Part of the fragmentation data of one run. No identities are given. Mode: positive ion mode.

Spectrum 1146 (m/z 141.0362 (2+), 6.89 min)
- TALL [> 30 %]: 95.0610; 96.0688
- MEDIUM [5–30 %]: 123.0556; 97.0767; 68.0503
- SHORT [≤ 5 %]: 54.0348

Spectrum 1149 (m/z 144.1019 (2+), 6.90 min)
- TALL [> 30 %]: 98.0970; 144.1020
- MEDIUM [5–30 %]: 98.0607; 84.0451; 70.0660; 126.0918

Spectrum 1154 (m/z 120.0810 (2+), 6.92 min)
- TALL [> 30 %]: 120.0812; 103.0548
- MEDIUM [5–30 %]: 93.0705
- SHORT [≤ 5 %]: 91.0548; 95.0498; 105.0453; 77.0393; 53.0394

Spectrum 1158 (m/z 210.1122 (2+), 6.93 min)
- TALL [> 30 %]: 210.1128; 110.0606
- MEDIUM [5–30 %]: 55.0552; 101.0603
- SHORT [≤ 5 %]: 59.0501; 83.0500; 121.0653; 77.9405; 122.0604

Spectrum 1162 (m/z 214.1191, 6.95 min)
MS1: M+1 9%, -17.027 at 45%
- TALL [> 30 %]: 214.1217; 82.0658; 196.1094
- MEDIUM [5–30 %]: 55.0551; 115.0509; 150.0922
- SHORT [≤ 5 %]: 114.0669; 168.1017; 101.0602; 166.0871

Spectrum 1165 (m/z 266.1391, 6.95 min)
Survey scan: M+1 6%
- TALL [> 30 %]: 166.0867; 55.0552; 101.0603
- MEDIUM [5–30 %]: 120.0809; 148.0760; 166.1053; 59.0501; 83.0500; 107.0735; 123.0914

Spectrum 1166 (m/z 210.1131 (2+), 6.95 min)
- TALL [> 30 %]: 210.1128; 110.0605
- MEDIUM [5–30 %]: 55.0552; 101.0602
- SHORT [≤ 5 %]: 59.0501; 82.0661; 192.1020; 83.0498; 121.0651; 168.0661

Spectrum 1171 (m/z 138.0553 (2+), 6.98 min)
- TALL [> 30 %]: 138.0564
- MEDIUM [5–30 %]: 96.0450; 94.0657; 78.0345
- SHORT [≤ 5 %]: 111.0391; 120.0390; 124.0397; 67.0552; 81.7557; 95.0439

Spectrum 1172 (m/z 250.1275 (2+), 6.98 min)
- TALL [> 30 %]: 232.1183; 214.1079; 186.1128
- MEDIUM [5–30 %]: 204.1234; 204.1018; 72.0815; 87.0321; 84.0815; 55.0553; 168.1021

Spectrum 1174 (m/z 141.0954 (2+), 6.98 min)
- TALL [> 30 %]: 95.0610; 96.0688
- MEDIUM [5–30 %]: 123.0556; 97.0766; 68.0503
- SHORT [≤ 5 %]: 54.0348

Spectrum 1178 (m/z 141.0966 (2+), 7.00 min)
- TALL [> 30 %]: 95.0610; 96.0688
- MEDIUM [5–30 %]: 123.0556; 68.0502; 97.0768
- SHORT [≤ 5 %]: 54.0347

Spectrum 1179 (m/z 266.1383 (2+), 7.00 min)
- TALL [> 30 %]: 266.1352
- MEDIUM [5–30 %]: 166.0865; 55.0551; 101.0602
- SHORT [≤ 5 %]: 148.0757; 120.0811; 59.0500; 107.0734; 83.0499; 123.0921

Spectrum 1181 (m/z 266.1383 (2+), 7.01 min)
- TALL [> 30 %]: 266.1352
- MEDIUM [5–30 %]: 166.0866; 55.0552; 101.0603
- SHORT [≤ 5 %]: 120.0812; 148.0756; 59.0500; 107.0736; 83.0499; 165.1025

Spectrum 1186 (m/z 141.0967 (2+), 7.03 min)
- TALL [> 30 %]: 95.0610; 96.0687
- MEDIUM [5–30 %]: 123.0555; 97.0766; 68.0502
- SHORT [≤ 5 %]: 54.0348

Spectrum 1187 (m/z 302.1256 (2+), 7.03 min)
- TALL [> 30 %]: 137.0459; 166.0865; 120.0811
- MEDIUM [5–30 %]: 103.0548; 110.0354
- SHORT [≤ 5 %]: 119.0356; 210.0879

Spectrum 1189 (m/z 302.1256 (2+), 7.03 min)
- TALL [> 30 %]: 137.0459; 166.0864; 120.0811
- MEDIUM [5–30 %]: 103.0548; 110.0353
- SHORT [≤ 5 %]: 119.0356; 210.0875

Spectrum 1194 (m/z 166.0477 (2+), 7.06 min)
- TALL [> 30 %]: 120.0811
- MEDIUM [5–30 %]: 103.0547
- SHORT [≤ 5 %]: 131.0493

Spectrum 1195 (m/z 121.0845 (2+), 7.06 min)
- TALL [> 30 %]: 121.0846; 104.0581
- MEDIUM [5–30 %]: 94.0738
- SHORT [≤ 5 %]: 92.0582; 96.0530; 103.0547; 106.0486

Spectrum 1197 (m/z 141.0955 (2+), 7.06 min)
- TALL [> 30 %]: 95.0610; 96.0688
- MEDIUM [5–30 %]: 123.0556; 97.0765; 68.0503
- SHORT [≤ 5 %]: 54.0347

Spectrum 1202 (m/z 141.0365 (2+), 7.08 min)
- TALL [> 30 %]: 95.0610; 96.0688
- MEDIUM [5–30 %]: 123.0555; 97.0766; 68.0502
- SHORT [≤ 5 %]: 54.0347

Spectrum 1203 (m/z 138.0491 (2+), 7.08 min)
- TALL [> 30 %]: 138.0492
- MEDIUM [5–30 %]: 96.0449; 111.0391; 94.0657; 120.0398
- SHORT [≤ 5 %]: 95.0438; 110.0355; 78.0344; 124.0392; 111.0321

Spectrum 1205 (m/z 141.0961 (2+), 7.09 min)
- TALL [> 30 %]: 95.0610; 96.0688
- MEDIUM [5–30 %]: 123.0555; 97.0764
- SHORT [≤ 5 %]: 68.0503

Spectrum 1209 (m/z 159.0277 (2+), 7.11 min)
- TALL [> 30 %]: 159.0279
- MEDIUM [5–30 %]: 115.0701; 70.0659; 141.0908; 114.0665; 97.0652
- SHORT [≤ 5 %]: 77.9370; 95.0860; 113.0793; 141.0741

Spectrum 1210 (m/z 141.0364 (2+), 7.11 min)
- TALL [> 30 %]: 95.0610; 96.0688
- MEDIUM [5–30 %]: 123.0555; 97.0766; 68.0504
- SHORT [≤ 5 %]: 54.0347

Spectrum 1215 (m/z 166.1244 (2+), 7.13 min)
- TALL [> 30 %]: 120.0811
- MEDIUM [5–30 %]: 103.0547

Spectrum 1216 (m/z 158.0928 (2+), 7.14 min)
- TALL [> 30 %]: 114.0665; 158.0930
- MEDIUM [5–30 %]: 112.0761; 88.0763; 70.0660; 140.0703; 68.0502
- SHORT [≤ 5 %]: 116.0709; 98.0967

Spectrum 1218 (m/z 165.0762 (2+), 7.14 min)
- TALL [> 30 %]: 101.0602; 59.0500; 134.0354; 61.0293; 119.0725; 165.0789
- MEDIUM [5–30 %]: 71.0692; 70.0659; 117.0745; 133.0322

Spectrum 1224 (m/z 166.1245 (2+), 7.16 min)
- TALL [> 30 %]: 120.0811
- MEDIUM [5–30 %]: 103.0547

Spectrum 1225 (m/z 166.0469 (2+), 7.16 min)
- TALL [> 30 %]: 120.0811
- MEDIUM [5–30 %]: 103.0547
- SHORT [≤ 5 %]: 131.0493

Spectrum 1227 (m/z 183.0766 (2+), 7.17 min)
- TALL [> 30 %]: 165.0659; 183.0760
- MEDIUM [5–30 %]: 140.0707; 80.0502; 137.0713; 122.0603; 95.0607; 119.0609; 102.0634; 94.0658

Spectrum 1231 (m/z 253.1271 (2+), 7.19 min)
- TALL [> 30 %]: 253.1267
- MEDIUM [5–30 %]: 153.0744; 167.0899; 152.0709; 55.0551
- SHORT [≤ 5 %]: 101.0604; 110.0716; 87.0448; 166.0858; 235.1189

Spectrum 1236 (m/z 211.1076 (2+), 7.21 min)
- TALL [> 30 %]: 211.1075; 101.0602; 111.0557
- MEDIUM [5–30 %]: 55.0551; 83.0498; 70.0295; 59.0500
- SHORT [≤ 5 %]: 110.0600; 183.0759

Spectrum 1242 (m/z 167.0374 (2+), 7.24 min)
- TALL [> 30 %]: 121.0847
- MEDIUM [5–30 %]: 104.0581; 103.0395; 120.0812; 121.0322; 65.0064
- SHORT [≤ 5 %]: 57.0344; 167.0377; 132.0527; 103.0547

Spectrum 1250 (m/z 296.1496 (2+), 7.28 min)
- TALL [> 30 %]: 279.1226; 261.1125; 149.0598
- MEDIUM [5–30 %]: 105.0703; 113.0600; 296.1501; 103.0547; 131.0495; 79.0550
- SHORT [≤ 5 %]: 143.0702

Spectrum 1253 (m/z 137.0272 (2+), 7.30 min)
- TALL [> 30 %]: 110.0353; 119.0355; 94.0406
- MEDIUM [5–30 %]: 82.0408; 55.0299; 55.0188; 73.0292; 67.0298; 65.0066

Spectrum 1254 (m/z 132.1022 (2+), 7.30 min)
- TALL [> 30 %]: 86.0971
- MEDIUM [5–30 %]: 132.1021; 96.0449; 114.0555
- SHORT [≤ 5 %]: 58.0660; 68.0504; 84.0451

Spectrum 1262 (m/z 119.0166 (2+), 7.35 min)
- TALL [> 30 %]: 55.0188
- MEDIUM [5–30 %]: 119.0166

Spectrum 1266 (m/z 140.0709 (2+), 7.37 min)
- TALL [> 30 %]: 140.0708; 96.0451
- SHORT [≤ 5 %]: 122.0604; 68.0503

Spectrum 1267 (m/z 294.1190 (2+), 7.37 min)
- TALL [> 30 %]: 138.0551; 186.0763; 276.1083; 168.0656
- MEDIUM [5–30 %]: 96.0450; 126.0553; 144.0657; 84.0451; 98.0606
- SHORT [≤ 5 %]: 69.0343

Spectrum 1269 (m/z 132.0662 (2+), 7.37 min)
- TALL [> 30 %]: 86.0972
- MEDIUM [5–30 %]: 132.0660; 58.0660
- SHORT [≤ 5 %]: 59.0738

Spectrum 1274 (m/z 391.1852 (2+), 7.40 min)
- TALL [> 30 %]: 391.1866
- MEDIUM [5–30 %]: 145.0762; 173.0711
- SHORT [≤ 5 %]: 55.0551; 273.1236; 185.0708; 291.1342; 59.0500; 186.0788; 149.0240

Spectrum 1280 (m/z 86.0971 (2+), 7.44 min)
- TALL [> 30 %]: 86.0971
- MEDIUM [5–30 %]: 69.0707
- SHORT [≤ 5 %]: 78.7266; 78.6337; 53.0032; 89.9656; 77.9357; 78.6166; 90.0228; 75.3621

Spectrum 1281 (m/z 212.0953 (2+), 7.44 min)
- TALL [> 30 %]: 212.0948
- SHORT [≤ 5 %]: 58.0660; 72.0816; 123.0114; 90.0919; 194.0811; 88.0764; 109.0763; 168.0684; 59.0500

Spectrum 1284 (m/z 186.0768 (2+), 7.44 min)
- TALL [> 30 %]: 87.0560; 128.0708; 140.0819; 158.0925; 138.0551; 122.0602; 115.0506; 168.0789; 168.0655
- MEDIUM [5–30 %]: 82.0659

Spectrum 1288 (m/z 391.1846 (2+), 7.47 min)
- TALL [> 30 %]: 391.1866
- MEDIUM [5–30 %]: 145.0761; 173.0711
- SHORT [≤ 5 %]: 55.0551; 273.1231; 185.0712; 291.1326; 186.0791; 59.0500; 149.0235

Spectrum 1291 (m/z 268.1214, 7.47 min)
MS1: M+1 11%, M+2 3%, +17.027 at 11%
- TALL [> 30 %]: 132.1021; 137.0459; 86.0970
- MEDIUM [5–30 %]: 137.0279; 182.0812
- SHORT [≤ 5 %]: 87.0447; 119.0167; 150.0551

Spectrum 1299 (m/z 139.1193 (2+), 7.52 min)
- TALL [> 30 %]: 92.1109
- MEDIUM [5–30 %]: 139.1190; 81.0456
- SHORT [≤ 5 %]: 73.0294; 55.0189

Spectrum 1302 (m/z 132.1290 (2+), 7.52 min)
- TALL [> 30 %]: 86.0972
- MEDIUM [5–30 %]: 58.0661; 59.0739

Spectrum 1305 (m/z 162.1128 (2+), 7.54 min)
- TALL [> 30 %]: 116.1074; 162.1126
- MEDIUM [5–30 %]: 98.0971; 116.0534; 55.0552; 84.0452; 102.0555; 144.0655; 144.1020
- SHORT [≤ 5 %]: 144.0447

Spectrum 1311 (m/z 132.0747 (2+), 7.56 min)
- TALL [> 30 %]: 86.0971
- MEDIUM [5–30 %]: 58.0660; 59.0738

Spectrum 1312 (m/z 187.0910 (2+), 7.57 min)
- TALL [> 30 %]: 187.0913
- MEDIUM [5–30 %]: 116.0709
- SHORT [≤ 5 %]: 87.0561; 159.0968; 88.0591; 141.0858; 70.0661; 139.0590; 169.0986; 159.1140

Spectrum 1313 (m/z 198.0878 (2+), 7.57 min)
- TALL [> 30 %]: 110.0717; 152.0820; 198.0883; 156.0769
- MEDIUM [5–30 %]: 180.0786; 83.0611; 93.0454; 95.0612
- SHORT [≤ 5 %]: 140.0349; 70.0662

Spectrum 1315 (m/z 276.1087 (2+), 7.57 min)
- TALL [> 30 %]: 138.0552; 168.0657; 186.0762; 126.0552
- MEDIUM [5–30 %]: 96.0450; 144.0656; 276.1082; 84.0451; 98.0606; 69.0343

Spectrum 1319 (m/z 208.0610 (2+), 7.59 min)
- TALL [> 30 %]: 162.0552; 108.0813
- MEDIUM [5–30 %]: 55.0552; 144.0446; 190.0502; 101.0603; 93.0579
- SHORT [≤ 5 %]: 208.0596; 116.0497; 59.0501

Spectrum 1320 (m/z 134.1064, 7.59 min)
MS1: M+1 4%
- TALL [> 30 %]: 86.0971; 134.1067
- MEDIUM [5–30 %]: 88.1037; 87.1003; 58.0664
- SHORT [≤ 5 %]: 88.0982; 87.0954

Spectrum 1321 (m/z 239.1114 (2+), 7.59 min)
- TALL [> 30 %]: 239.1111; 153.0744
- MEDIUM [5–30 %]: 87.0447; 152.0708; 88.0481
- SHORT [≤ 5 %]: 138.0511; 137.0473

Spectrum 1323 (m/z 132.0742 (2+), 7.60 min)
- TALL [> 30 %]: 86.0971
- MEDIUM [5–30 %]: 58.0660; 59.0738

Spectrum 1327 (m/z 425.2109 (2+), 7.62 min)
- TALL [> 30 %]: 294.1184; 276.1079; 138.0551; 186.0763; 168.0657
- MEDIUM [5–30 %]: 96.0450; 126.0551; 84.0452; 144.0654; 69.0345

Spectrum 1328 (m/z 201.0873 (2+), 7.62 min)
- TALL [> 30 %]: 201.0872; 155.0816
- MEDIUM [5–30 %]: 111.0559; 83.0611; 126.0792; 82.0533
- SHORT [≤ 5 %]: 127.0872; 183.0961; 184.0610; 85.3835

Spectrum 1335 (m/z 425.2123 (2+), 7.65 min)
- TALL [> 30 %]: 294.1185; 276.1079; 138.0551; 186.0763; 168.0657
- MEDIUM [5–30 %]: 96.0450; 126.0552; 144.0656; 84.0451; 98.0610

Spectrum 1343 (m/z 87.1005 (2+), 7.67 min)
- TALL [> 30 %]: 87.1004
- MEDIUM [5–30 %]: 96.2228; 94.4784; 78.5990; 82.1731; 75.2666; 54.1257; 82.0622; 94.4088; 72.1344

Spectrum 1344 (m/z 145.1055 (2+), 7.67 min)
- TALL [> 30 %]: 145.1057; 99.1003
- MEDIUM [5–30 %]: 98.0972; 85.0848
- SHORT [≤ 5 %]: 71.0693; 84.0814

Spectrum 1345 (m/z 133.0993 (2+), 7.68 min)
- TALL [> 30 %]: 87.1004
- MEDIUM [5–30 %]: 86.0971; 58.0660; 59.0694; 60.0772
- SHORT [≤ 5 %]: 59.0739

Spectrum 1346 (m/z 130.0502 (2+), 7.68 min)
- TALL [> 30 %]: 84.0451
- MEDIUM [5–30 %]: 130.0500; 84.0815
- SHORT [≤ 5 %]: 56.0503

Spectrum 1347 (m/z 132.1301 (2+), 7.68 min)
- TALL [> 30 %]: 86.0972
- MEDIUM [5–30 %]: 58.0661; 59.0739

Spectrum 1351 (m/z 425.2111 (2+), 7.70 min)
- TALL [> 30 %]: 294.1185; 276.1081; 138.0552; 186.0764; 168.0659
- MEDIUM [5–30 %]: 96.0450; 126.0551; 144.0656; 84.0451; 98.0605

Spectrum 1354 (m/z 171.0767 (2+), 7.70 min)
- TALL [> 30 %]: 171.0766; 125.0713; 81.0455
- MEDIUM [5–30 %]: 130.0501; 84.0451
- SHORT [≤ 5 %]: 125.1074; 153.0654; 127.0504; 72.0452; 89.0714

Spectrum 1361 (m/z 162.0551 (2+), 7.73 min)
- TALL [> 30 %]: 162.0551; 116.1074
- MEDIUM [5–30 %]: 116.0498; 144.0446; 98.0970; 84.0451; 134.0601; 89.0392
- SHORT [≤ 5 %]: 88.0399; 116.0708

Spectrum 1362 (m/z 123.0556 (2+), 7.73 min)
- TALL [> 30 %]: 81.0455; 123.0556; 95.0610
- MEDIUM [5–30 %]: 68.0503

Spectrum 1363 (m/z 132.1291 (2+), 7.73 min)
- TALL [> 30 %]: 86.0971
- MEDIUM [5–30 %]: 58.0660; 59.0738

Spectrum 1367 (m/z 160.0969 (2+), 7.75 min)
- TALL [> 30 %]: 142.0865; 87.0448; 160.0970
- MEDIUM [5–30 %]: 74.0608; 124.0759; 70.0659; 100.0766; 69.0343
- SHORT [≤ 5 %]: 96.0812; 114.0918

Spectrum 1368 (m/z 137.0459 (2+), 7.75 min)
- TALL [> 30 %]: 137.0460
- MEDIUM [5–30 %]: 110.0353; 119.0356
- SHORT [≤ 5 %]: 94.0405; 73.0292; 55.0188; 82.0407; 65.0065; 119.0163; 55.0300

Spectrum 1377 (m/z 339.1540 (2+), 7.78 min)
- TALL [> 30 %]: 132.1021; 86.0971; 208.0605
- MEDIUM [5–30 %]: 162.0549; 190.0500
- SHORT [≤ 5 %]: 339.1545

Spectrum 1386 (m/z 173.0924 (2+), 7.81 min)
- TALL [> 30 %]: 86.0971; 132.1021; 173.0924
- MEDIUM [5–30 %]: 95.0610; 155.0817; 137.0710; 81.0454
- SHORT [≤ 5 %]: 109.0764

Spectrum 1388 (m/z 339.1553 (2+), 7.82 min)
- TALL [> 30 %]: 132.1021; 86.0971; 208.0606
- MEDIUM [5–30 %]: 162.0551; 190.0498
- SHORT [≤ 5 %]: 339.1534; 69.0707

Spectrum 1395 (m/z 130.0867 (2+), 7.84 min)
- TALL [> 30 %]: 84.0815; 84.0451; 130.0865
- SHORT [≤ 5 %]: 56.0504

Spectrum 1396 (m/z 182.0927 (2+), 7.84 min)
- TALL [> 30 %]: 182.0926
- MEDIUM [5–30 %]: 94.0658; 136.0872; 141.0659; 154.0975; 110.0605; 123.0555; 164.0703; 67.0551; 81.0452

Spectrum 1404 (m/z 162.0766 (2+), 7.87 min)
- TALL [> 30 %]: 116.0498; 116.1073; 84.0451; 144.0445; 116.0707; 134.0602
- MEDIUM [5–30 %]: 89.0392; 88.0400; 130.0500; 98.0969

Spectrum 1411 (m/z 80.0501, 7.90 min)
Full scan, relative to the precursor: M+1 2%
- TALL [> 30 %]: 80.0502
- SHORT [≤ 5 %]: 53.0394

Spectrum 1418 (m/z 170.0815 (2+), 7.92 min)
- TALL [> 30 %]: 170.0812; 152.0707
- MEDIUM [5–30 %]: 108.0811; 153.0741; 80.0502; 135.0685
- SHORT [≤ 5 %]: 108.0451; 93.0577; 79.0550; 110.0605

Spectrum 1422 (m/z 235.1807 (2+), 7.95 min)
- TALL [> 30 %]: 86.0972; 235.1808
- MEDIUM [5–30 %]: 58.0661

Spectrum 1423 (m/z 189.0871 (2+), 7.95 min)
- TALL [> 30 %]: 130.0501; 84.0451; 144.1020
- MEDIUM [5–30 %]: 172.0604; 126.0920; 147.0768; 70.0659; 154.0862; 98.0970; 143.0815

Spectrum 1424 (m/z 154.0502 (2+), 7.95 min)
- TALL [> 30 %]: 154.0500; 126.0552
- MEDIUM [5–30 %]: 112.0398; 80.0502
- SHORT [≤ 5 %]: 53.0395; 109.0526; 108.0445; 136.0399; 110.0607

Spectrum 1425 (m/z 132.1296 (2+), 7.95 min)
- TALL [> 30 %]: 86.0971
- MEDIUM [5–30 %]: 69.0707

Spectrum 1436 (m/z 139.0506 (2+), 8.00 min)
- TALL [> 30 %]: 92.1109; 139.0503
- MEDIUM [5–30 %]: 121.0399; 93.0453; 74.0874
- SHORT [≤ 5 %]: 95.0612

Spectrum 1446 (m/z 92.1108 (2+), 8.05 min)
- TALL [> 30 %]: 92.1109; 74.0874
- MEDIUM [5–30 %]: 61.0652; 72.4304; 78.7441; 78.8245; 62.0729; 86.3543; 60.0574; 75.4298

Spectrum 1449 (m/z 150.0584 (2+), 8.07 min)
- TALL [> 30 %]: 104.0534; 56.0504; 133.0320; 61.0115
- MEDIUM [5–30 %]: 102.0555; 150.0584; 87.0270
- SHORT [≤ 5 %]: 74.0609; 74.0245

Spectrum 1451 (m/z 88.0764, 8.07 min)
- TALL [> 30 %]: 88.0764
- MEDIUM [5–30 %]: 70.0660

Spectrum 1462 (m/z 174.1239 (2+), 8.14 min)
- TALL [> 30 %]: 174.1244
- MEDIUM [5–30 %]: 128.1072; 71.0611; 87.0447; 87.1003; 86.0971; 104.0711; 156.1017; 57.0457; 133.1058

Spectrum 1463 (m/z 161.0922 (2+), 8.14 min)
- TALL [> 30 %]: 100.0762
- MEDIUM [5–30 %]: 90.0556; 115.0950; 161.0916; 56.0503; 114.0916
- SHORT [≤ 5 %]: 115.0868

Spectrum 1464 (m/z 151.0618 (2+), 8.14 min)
- TALL [> 30 %]: 134.0353; 105.0572; 57.0537; 56.0504; 61.0115; 151.0619
- MEDIUM [5–30 %]: 104.0533; 62.0149; 103.0588; 102.0556

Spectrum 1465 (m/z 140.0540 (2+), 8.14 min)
- TALL [> 30 %]: 140.0538; 122.0437
- MEDIUM [5–30 %]: 94.0486; 96.0643; 93.0453
- SHORT [≤ 5 %]: 112.0400; 67.0381; 96.0449

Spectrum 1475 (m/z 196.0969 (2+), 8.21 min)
- TALL [> 30 %]: 196.0969; 96.0450
- MEDIUM [5–30 %]: 101.0602; 55.0551
- SHORT [≤ 5 %]: 83.0498; 59.0500

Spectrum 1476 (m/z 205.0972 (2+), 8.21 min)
- TALL [> 30 %]: 188.0707
- MEDIUM [5–30 %]: 146.0601; 118.0655; 159.0914; 144.0807
- SHORT [≤ 5 %]: 143.0733; 132.0811; 115.0544; 91.0548

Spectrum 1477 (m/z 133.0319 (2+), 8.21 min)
- TALL [> 30 %]: 87.0270; 133.0319; 61.0115; 87.1003
- MEDIUM [5–30 %]: 85.0291; 86.0971; 58.9958; 70.0741; 85.0112; 105.0373

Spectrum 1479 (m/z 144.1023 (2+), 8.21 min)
- TALL [> 30 %]: 144.1019; 84.0814
- MEDIUM [5–30 %]: 98.0969; 114.0663; 98.0606
- SHORT [≤ 5 %]: 70.0658

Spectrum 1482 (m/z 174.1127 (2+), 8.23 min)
- TALL [> 30 %]: 71.0612; 87.0447; 128.1072; 57.0456; 104.0710; 156.1020
- MEDIUM [5–30 %]: 110.0968; 87.1004; 143.0818; 86.0608

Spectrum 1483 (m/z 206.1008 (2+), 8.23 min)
- TALL [> 30 %]: 189.0741
- MEDIUM [5–30 %]: 147.0636; 119.0689; 160.0959; 118.0666; 206.1017; 146.0598; 188.0919; 145.0844
- SHORT [≤ 5 %]: 144.0767

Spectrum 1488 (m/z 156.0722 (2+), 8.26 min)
- TALL [> 30 %]: 109.0638; 60.0574; 138.0486; 63.0182
- MEDIUM [5–30 %]: 156.0724; 107.0659; 91.0403; 77.0281
- SHORT [≤ 5 %]: 78.0679

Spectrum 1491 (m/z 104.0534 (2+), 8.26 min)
- TALL [> 30 %]: 61.0115; 56.0504

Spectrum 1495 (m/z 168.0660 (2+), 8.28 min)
- TALL [> 30 %]: 168.0657
- MEDIUM [5–30 %]: 96.0450
- SHORT [≤ 5 %]: 73.0292; 150.0554; 123.0682; 122.0604; 94.0654; 87.0447; 138.0549; 68.0502

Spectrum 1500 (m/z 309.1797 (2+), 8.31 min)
- TALL [> 30 %]: 309.1809
- MEDIUM [5–30 %]: 55.0551; 209.1286
- SHORT [≤ 5 %]: 109.0765; 147.0913; 59.0500; 101.0603; 121.0763; 94.0657; 135.0918

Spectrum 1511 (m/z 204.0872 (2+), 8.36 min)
- TALL [> 30 %]: 138.0551; 126.0552; 144.0657
- MEDIUM [5–30 %]: 186.0762; 168.0658; 96.0450; 84.0451; 204.0874; 98.0606; 186.1123

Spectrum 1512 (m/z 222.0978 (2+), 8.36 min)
- TALL [> 30 %]: 138.0550; 186.0762; 126.0553; 204.0868; 144.0658; 168.0656
- MEDIUM [5–30 %]: 96.0450; 84.0449; 98.0608; 60.0454

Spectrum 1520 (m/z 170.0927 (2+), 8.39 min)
- TALL [> 30 %]: 170.0935; 152.0821; 108.0449
- MEDIUM [5–30 %]: 126.0553; 84.0564; 96.0451; 134.0712; 96.0561; 87.0448; 80.0502

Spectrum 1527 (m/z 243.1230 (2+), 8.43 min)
- TALL [> 30 %]: 179.1068; 165.0912; 119.0858; 91.0549
- MEDIUM [5–30 %]: 225.1122; 207.1016; 161.0962; 189.0910; 137.0962; 133.1012

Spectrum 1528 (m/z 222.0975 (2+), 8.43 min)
- TALL [> 30 %]: 138.0551; 186.0763; 204.0868; 126.0552; 168.0657; 144.0657
- MEDIUM [5–30 %]: 96.0449; 84.0451; 98.0606; 60.0452

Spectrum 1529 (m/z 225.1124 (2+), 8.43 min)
- TALL [> 30 %]: 119.0858; 179.1067; 165.0912; 91.0549; 161.0962; 137.0962
- MEDIUM [5–30 %]: 133.1013; 189.0912; 117.0704; 67.0551

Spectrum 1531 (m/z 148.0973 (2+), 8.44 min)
- TALL [> 30 %]: 84.0815; 102.0918; 148.0966
- MEDIUM [5–30 %]: 130.0863; 58.0661; 76.0401; 74.0066; 153.5718; 131.6718; 78.7408

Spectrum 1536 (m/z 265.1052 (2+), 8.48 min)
- TALL [> 30 %]: 265.1046; 87.0447

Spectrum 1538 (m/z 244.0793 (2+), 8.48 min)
- TALL [> 30 %]: 244.0794; 180.1103
- MEDIUM [5–30 %]: 112.0510; 166.0951; 120.0892; 226.1160; 226.0691; 208.1055; 87.0447; 92.0581

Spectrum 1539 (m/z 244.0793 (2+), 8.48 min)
- TALL [> 30 %]: 244.0794; 180.1102
- MEDIUM [5–30 %]: 166.0948; 112.0509; 226.1164; 120.0891; 226.0690; 208.1059; 92.0580; 87.0448

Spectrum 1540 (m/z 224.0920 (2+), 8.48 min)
- TALL [> 30 %]: 124.0396; 224.0918
- MEDIUM [5–30 %]: 96.0450; 101.0602; 55.0551
- SHORT [≤ 5 %]: 83.0499; 178.0868; 107.0497; 59.0501

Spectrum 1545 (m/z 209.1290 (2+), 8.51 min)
- TALL [> 30 %]: 209.1286; 109.0764; 163.0585; 101.0602
- MEDIUM [5–30 %]: 55.0551; 145.0479; 162.0546; 83.0498
- SHORT [≤ 5 %]: 191.1069; 59.0500

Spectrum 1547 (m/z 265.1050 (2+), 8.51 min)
- TALL [> 30 %]: 265.1046; 87.0447

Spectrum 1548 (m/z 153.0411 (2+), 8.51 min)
- TALL [> 30 %]: 153.0408; 110.0353
- MEDIUM [5–30 %]: 55.0299
- SHORT [≤ 5 %]: 128.0457; 82.0406; 136.0141; 81.0089

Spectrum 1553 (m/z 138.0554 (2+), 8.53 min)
- TALL [> 30 %]: 138.0552; 96.0449
- MEDIUM [5–30 %]: 69.0343
- SHORT [≤ 5 %]: 110.0607; 93.0579; 94.0659; 86.3399; 82.0660; 97.0290; 68.0502

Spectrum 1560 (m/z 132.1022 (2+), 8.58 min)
- TALL [> 30 %]: 86.0971
- MEDIUM [5–30 %]: 132.1021; 69.0707; 87.0447

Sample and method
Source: Homo sapiens
Mass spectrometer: Thermo Q Exactive HF hybrid Orbitrap
Clinical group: peanut allergic
Material: feces
Sample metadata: allergic infant: Allergic 8 yrs; chromatography: HILIC; SeQuant ZIC-pHILIC (150 x 2.1 mm,5um)
Dataset: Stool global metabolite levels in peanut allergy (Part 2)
